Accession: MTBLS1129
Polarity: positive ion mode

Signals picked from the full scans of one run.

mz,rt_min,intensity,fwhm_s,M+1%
320.030,0.68,4.5e3,2,-
130.050,0.69,2.6e4,3,-
269.529,0.69,5.7e3,3,-
288.962,0.69,5.4e3,3,-
278.020,0.69,5.0e3,3,-
167.997,0.69,4.9e3,4,-
229.973,0.69,4.2e3,4,-
241.156,0.70,1.4e4,5,-
232.013,0.70,9.6e3,3,-
349.069,0.70,8.9e3,3,24
273.038,0.70,6.8e3,3,-
223.032,0.70,6.4e3,5,18
202.517,0.70,5.4e3,6,-
128.951,0.72,1.9e4,89,-
112.978,0.73,4.3e3,10,-
248.149,0.74,1.6e4,6,12
218.151,0.75,6.4e3,23,-
273.955,0.76,6.8e3,10,-
203.035,0.76,6.0e3,9,-
159.968,0.77,1.1e4,22,-
139.018,0.77,5.6e3,21,-
154.990,0.79,6.3e3,27,-
188.036,0.79,5.3e3,5,-
79.018,0.79,5.1e3,18,-
182.985,0.80,5.1e3,12,-
218.977,0.80,4.8e3,3,-
218.980,0.81,5.0e3,5,-
118.122,0.81,6.4e3,13,-
181.025,0.81,4.6e3,3,-
346.019,0.82,5.2e3,6,-
380.995,0.82,4.2e3,7,-
171.534,0.83,1.2e4,6,-
364.065,0.83,9.6e3,8,14
203.006,0.83,8.0e3,3,-
402.011,0.83,4.4e3,5,-
113.034,0.83,1.5e4,6,-
162.531,0.83,8.1e3,5,-
313.052,0.83,7.7e3,5,26
347.038,0.84,4.8e3,7,-
269.160,0.84,4.1e3,3,-
213.123,0.84,8.1e3,4,-
192.008,0.85,4.4e3,6,-
464.097,0.85,9.2e3,3,22
241.156,0.85,5.5e3,8,-
220.026,0.86,6.5e3,10,-
109.064,0.86,4.0e3,4,-
204.063,0.86,1.9e4,4,-
401.102,0.86,1.6e4,3,-
118.065,0.86,1.5e4,4,-
283.024,0.86,1.4e4,5,-
121.064,0.86,1.4e4,4,8
317.998,0.86,1.3e4,5,-
103.054,0.86,4.6e3,4,-
117.056,0.86,4.2e3,4,-
250.054,0.87,6.6e3,5,-
349.986,0.87,6.1e3,4,-
134.117,0.87,5.0e3,7,-
137.046,0.89,2.4e4,5,-
230.187,0.89,8.9e3,5,-
248.149,0.89,5.9e3,8,-
351.121,0.90,4.1e3,3,-
279.092,0.90,7.5e3,39,-
189.007,0.92,6.4e3,3,-
319.153,0.92,4.1e3,3,-
344.058,0.92,4.1e3,6,-
322.076,0.92,4.1e3,5,-
347.151,0.92,5.2e3,2,-
233.043,0.92,5.1e3,3,-
301.143,0.92,5.0e3,3,-
205.063,0.93,7.4e3,4,-
160.987,0.95,9.0e3,23,-
241.153,0.96,4.9e3,4,-
118.123,0.96,4.5e3,3,-
233.112,0.96,1.7e4,2,-
187.108,0.96,4.0e3,2,-
159.149,0.97,1.7e4,2,10
176.037,0.97,8.7e3,3,-
218.977,0.97,4.0e3,3,-
318.015,0.99,4.4e3,3,-
232.026,0.99,5.8e3,4,-
360.180,0.99,5.2e3,3,22
319.154,1.00,2.3e4,3,12
470.185,1.00,1.9e4,3,20
399.111,1.00,1.5e4,3,13
234.065,1.00,1.2e4,4,-
488.195,1.00,5.8e3,3,22
385.101,1.00,5.6e3,2,-
317.115,1.00,5.3e3,3,-
416.259,1.00,4.6e3,3,35
403.106,1.00,4.4e3,4,-
323.124,1.00,4.1e3,4,-
623.263,1.00,4.0e3,3,28
200.076,1.00,9.8e3,4,23
364.140,1.00,9.5e3,3,16
454.217,1.00,7.4e3,3,27
275.090,1.00,7.0e3,4,-
331.171,1.00,5.6e3,3,-
462.201,1.00,4.8e3,3,62
421.094,1.00,4.3e3,2,-
300.006,1.01,8.4e3,4,11
88.952,1.02,2.4e4,1,-
198.940,1.02,1.7e4,2,-
77.038,1.02,1.6e4,1,-
88.021,1.02,1.2e4,2,-
91.054,1.02,9.9e3,1,-
259.991,1.02,8.3e3,2,-
280.095,1.02,8.1e3,1,-
613.158,1.04,1.6e4,5,24
484.116,1.04,8.0e3,4,20
327.056,1.04,6.5e3,7,-
337.042,1.05,4.2e3,4,40
345.032,1.05,1.2e4,3,-
264.144,1.07,5.8e3,6,26
241.156,1.08,5.7e3,2,-
241.153,1.09,5.9e3,5,-
189.007,1.10,7.1e3,3,-
241.156,1.11,5.5e3,6,-
375.223,1.12,4.5e3,5,-
271.154,1.13,1.2e4,8,-
165.047,1.13,8.4e3,48,-
195.964,1.13,5.3e3,35,-
231.907,1.14,4.8e3,13,-
139.986,1.15,5.1e3,44,-
272.933,1.15,4.4e3,3,-
311.124,1.16,7.9e3,5,-
218.977,1.16,4.6e3,11,-
276.143,1.17,6.1e3,5,-
130.966,1.18,1.5e4,77,-
485.196,1.18,9.4e3,7,20
159.148,1.19,9.1e3,4,-
156.040,1.20,6.3e3,12,-
142.122,1.21,7.6e3,5,-
257.979,1.21,6.9e3,2,-
241.153,1.23,4.1e3,2,-
255.942,1.24,8.1e3,2,-
158.961,1.24,7.6e3,30,-
112.006,1.24,4.5e3,75,-
272.933,1.25,4.8e3,3,-
136.062,1.26,1.8e4,5,-
290.086,1.26,9.2e3,4,14
257.979,1.26,5.9e3,2,-
241.156,1.26,4.3e3,13,-
348.070,1.28,8.4e3,6,-
221.090,1.28,4.3e3,3,-
289.927,1.28,4.0e3,29,-
286.158,1.29,4.6e3,7,-
111.010,1.30,4.3e3,76,-
218.145,1.30,1.7e4,3,-
185.115,1.36,5.3e3,3,-
139.986,1.36,5.3e3,75,-
255.945,1.37,8.2e3,7,-
257.979,1.38,6.3e3,14,-
255.942,1.41,8.4e3,3,-
257.975,1.42,6.8e3,10,-
208.943,1.43,4.1e3,70,-
184.001,1.44,4.8e3,7,-
306.080,1.47,4.8e3,6,-
152.056,1.47,1.2e4,6,-
231.907,1.47,5.2e3,4,-
229.152,1.48,8.1e3,3,-
159.027,1.48,7.4e3,4,-
353.041,1.48,7.2e3,7,19
559.150,1.48,5.1e3,4,-
220.999,1.49,5.3e3,6,-
218.974,1.49,4.3e3,9,-
185.022,1.50,6.2e3,9,-
272.936,1.50,5.2e3,4,-
141.000,1.52,2.4e4,2,-
198.941,1.52,1.7e4,1,-
77.038,1.52,1.6e4,1,-
188.919,1.52,1.3e4,2,-
88.022,1.52,1.3e4,1,-
318.877,1.52,1.3e4,2,-
375.193,1.52,1.2e4,2,-
100.112,1.52,1.1e4,1,-
350.834,1.52,9.5e3,2,-
231.908,1.52,9.1e3,6,-
317.054,1.52,4.5e3,2,-
101.949,1.52,4.3e3,53,-
302.080,1.52,4.3e3,1,-
428.002,1.52,4.3e3,1,-
86.096,1.52,4.2e3,3,-
216.951,1.52,4.1e3,1,-
255.945,1.53,8.9e3,14,-
272.933,1.53,5.3e3,16,-
182.985,1.53,5.3e3,53,-
151.035,1.53,5.2e3,53,-
184.005,1.53,4.8e3,4,-
176.554,1.53,4.7e3,54,-
218.151,1.57,1.1e4,31,-
185.115,1.57,5.6e3,3,-
272.936,1.57,5.0e3,5,-
272.933,1.63,4.6e3,5,-
231.907,1.65,5.0e3,2,-
231.910,1.69,4.9e3,3,-
162.007,1.69,4.6e3,47,-
290.945,1.70,9.2e3,50,-
128.019,1.70,2.2e4,52,-
257.975,1.71,6.9e3,3,-
272.936,1.71,4.5e3,2,-
185.559,1.72,4.0e3,40,-
203.034,1.72,9.4e3,49,-
202.013,1.72,4.2e3,51,-
118.122,1.73,1.0e4,43,-
220.023,1.73,7.4e3,42,-
273.955,1.75,1.3e4,53,-
187.055,1.75,5.9e3,50,22
185.023,1.76,7.2e3,17,-
257.979,1.76,7.2e3,10,-
272.933,1.76,4.8e3,3,-
220.026,1.77,6.5e3,3,-
275.073,1.77,6.0e3,3,-
291.049,1.77,5.3e3,4,-
134.117,1.77,1.1e4,8,7
293.073,1.77,6.5e3,4,12
160.987,1.78,1.5e4,51,-
137.046,1.78,9.6e3,4,-
139.018,1.78,7.8e3,51,-
255.942,1.79,8.4e3,4,-
79.018,1.79,7.6e3,50,-
247.167,1.79,4.3e3,9,-
126.990,1.79,4.4e3,58,-
124.086,1.79,4.0e3,11,-
439.182,1.81,6.6e3,2,-
315.933,1.81,5.1e3,2,34
420.902,1.81,4.4e3,2,46
412.256,1.82,1.9e4,3,22
285.667,1.82,1.5e4,3,-
304.639,1.82,7.2e3,3,36
297.109,1.82,7.0e3,3,-
286.172,1.82,4.9e3,4,-
316.185,1.82,4.7e3,3,24
570.322,1.82,7.1e3,3,28
302.177,1.82,5.4e3,3,32
206.631,1.82,5.3e3,3,30
272.933,1.82,4.7e3,4,-
159.076,1.82,4.5e3,3,-
167.012,1.83,9.4e3,52,-
359.198,1.83,6.3e3,3,38
302.181,1.83,4.8e3,3,36
136.075,1.83,1.9e4,2,-
174.054,1.83,1.5e4,3,10
118.065,1.83,1.4e4,3,-
94.066,1.83,8.6e3,3,-
120.044,1.83,6.5e3,3,-
443.216,1.83,6.3e3,3,23
117.056,1.83,4.5e3,3,-
150.054,1.83,4.3e3,3,-
163.085,1.83,4.0e3,3,-
494.210,1.84,1.4e4,2,23
516.194,1.84,6.0e3,2,26
293.044,1.84,4.9e3,2,28
594.296,1.84,4.7e3,3,30
70.012,1.84,4.1e3,52,-
210.093,1.84,4.1e3,3,-
603.262,1.85,1.9e4,2,25
321.108,1.85,1.7e4,2,30
525.757,1.85,5.5e3,2,-
434.190,1.85,1.4e4,3,28
514.765,1.85,7.1e3,2,58
328.857,1.85,5.0e3,2,58
456.168,1.85,4.7e3,2,-
323.181,1.86,9.0e3,2,-
399.189,1.86,8.8e3,3,-
184.027,1.86,8.1e3,1,-
351.165,1.86,7.0e3,2,36
330.198,1.86,5.0e3,2,-
274.826,1.86,4.5e3,3,51
349.712,1.86,1.1e4,2,37
358.208,1.87,1.4e4,2,38
334.520,1.87,9.4e3,2,-
668.031,1.87,8.5e3,2,-
280.674,1.87,5.9e3,2,-
450.230,1.87,4.7e3,3,58
263.354,1.87,4.4e3,2,-
346.036,1.87,2.3e4,2,-
355.039,1.87,2.1e4,2,22
630.084,1.87,2.1e4,2,20
542.067,1.87,2.0e4,2,16
327.061,1.87,1.9e4,2,-
653.111,1.87,1.6e4,2,-
136.062,1.87,1.3e4,2,-
558.281,1.87,8.0e3,2,59
338.047,1.87,6.6e3,2,29
278.071,1.87,6.3e3,1,-
347.957,1.87,5.3e3,3,-
547.291,1.87,4.7e3,2,71
450.236,1.87,4.6e3,2,59
397.013,1.87,4.6e3,2,-
536.807,1.87,4.0e3,2,61
112.050,1.88,1.9e4,3,-
388.013,1.88,5.8e3,2,-
357.869,1.88,4.1e3,2,-
263.071,1.88,2.5e4,3,-
669.106,1.88,2.2e4,2,20
354.030,1.88,2.2e4,2,23
335.056,1.88,6.7e3,2,-
556.005,1.88,6.4e3,2,-
285.083,1.88,6.3e3,2,-
323.040,1.88,6.0e3,2,-
518.056,1.88,5.5e3,2,24
454.180,1.88,5.2e3,2,-
494.250,1.88,4.7e3,2,54
363.196,1.88,4.6e3,3,45
716.396,1.89,2.3e4,3,-
479.579,1.89,1.8e4,2,38
498.555,1.89,1.1e4,2,-
310.175,1.89,7.9e3,8,30
499.050,1.89,5.0e3,3,-
517.530,1.89,4.4e3,2,-
716.390,1.89,2.5e4,2,-
738.374,1.89,2.1e4,2,29
358.701,1.89,1.1e4,2,40
493.292,1.89,5.5e3,2,56
707.053,1.89,5.0e3,2,40
504.282,1.89,4.8e3,2,-
436.192,1.89,4.6e3,3,42
479.279,1.89,4.2e3,1,42
486.285,1.90,1.0e4,2,41
407.240,1.90,5.1e3,3,-
120.879,1.90,2.0e4,1,-
654.095,1.90,2.0e4,2,21
572.138,1.90,1.9e4,2,-
267.029,1.90,1.5e4,3,-
204.033,1.90,1.4e4,2,-
302.001,1.90,1.2e4,3,11
188.068,1.90,1.1e4,3,-
117.056,1.90,1.1e4,2,-
534.191,1.90,1.0e4,2,30
333.991,1.90,1.0e4,3,-
245.058,1.90,8.7e3,3,-
391.094,1.90,8.2e3,2,-
453.065,1.90,8.1e3,2,25
279.092,1.90,7.9e3,21,22
692.044,1.90,6.1e3,2,-
388.085,1.90,5.8e3,2,-
286.574,1.90,5.8e3,2,-
374.705,1.90,5.1e3,2,-
210.051,1.90,4.7e3,3,-
346.526,1.90,4.6e3,3,-
497.274,1.90,4.0e3,2,48
93.070,1.91,1.7e4,3,-
131.049,1.91,1.7e4,2,12
77.038,1.91,1.6e4,3,-
234.059,1.91,1.1e4,3,25
247.128,1.91,6.5e3,2,-
467.079,1.91,6.2e3,2,-
345.200,1.91,5.0e3,3,38
564.154,1.91,4.0e3,1,61
570.334,1.91,4.5e3,2,-
363.553,1.92,7.9e3,3,72
491.584,1.92,7.7e3,2,35
550.117,1.92,6.6e3,3,-
544.826,1.92,6.5e3,2,63
281.113,1.92,5.9e3,2,-
439.598,1.92,5.4e3,2,-
510.561,1.92,5.0e3,2,40
589.138,1.92,1.2e4,2,22
314.183,1.92,9.5e3,2,36
627.356,1.92,9.1e3,2,29
363.557,1.92,8.3e3,2,69
649.338,1.92,7.4e3,2,-
337.695,1.92,4.8e3,2,40
674.382,1.92,4.8e3,2,-
298.427,1.92,4.6e3,2,-
696.364,1.92,4.5e3,1,-
573.143,1.93,1.2e4,2,20
306.051,1.93,1.1e4,2,-
462.103,1.93,7.6e3,2,-
298.174,1.93,6.5e3,3,-
397.230,1.93,4.7e3,3,63
280.674,1.93,4.5e3,2,-
414.269,1.93,4.1e3,3,-
479.290,1.93,1.2e4,2,49
582.322,1.93,6.5e3,2,-
560.340,1.93,5.7e3,2,30
336.070,1.93,4.8e3,2,-
173.164,1.93,4.7e3,2,-
244.165,1.94,9.6e3,2,-
357.247,1.94,6.4e3,3,-
440.091,1.94,5.6e3,2,36
207.638,1.94,4.2e3,2,-
483.274,1.94,2.3e4,2,47
322.228,1.94,6.9e3,2,-
494.264,1.94,6.0e3,2,56
331.196,1.94,5.5e3,2,24
401.214,1.94,5.5e3,2,-
309.187,1.94,4.4e3,2,-
459.599,1.95,6.3e3,1,-
529.334,1.95,5.4e3,3,-
304.162,1.95,5.3e3,2,-
364.706,1.96,1.7e4,2,-
386.688,1.96,1.1e4,2,-
278.163,1.96,6.2e3,3,-
375.698,1.96,5.6e3,3,45
387.194,1.96,5.3e3,2,-
750.385,1.96,4.7e3,2,-
383.681,1.96,4.2e3,2,59
412.699,1.96,1.3e4,2,-
412.247,1.96,5.0e3,2,-
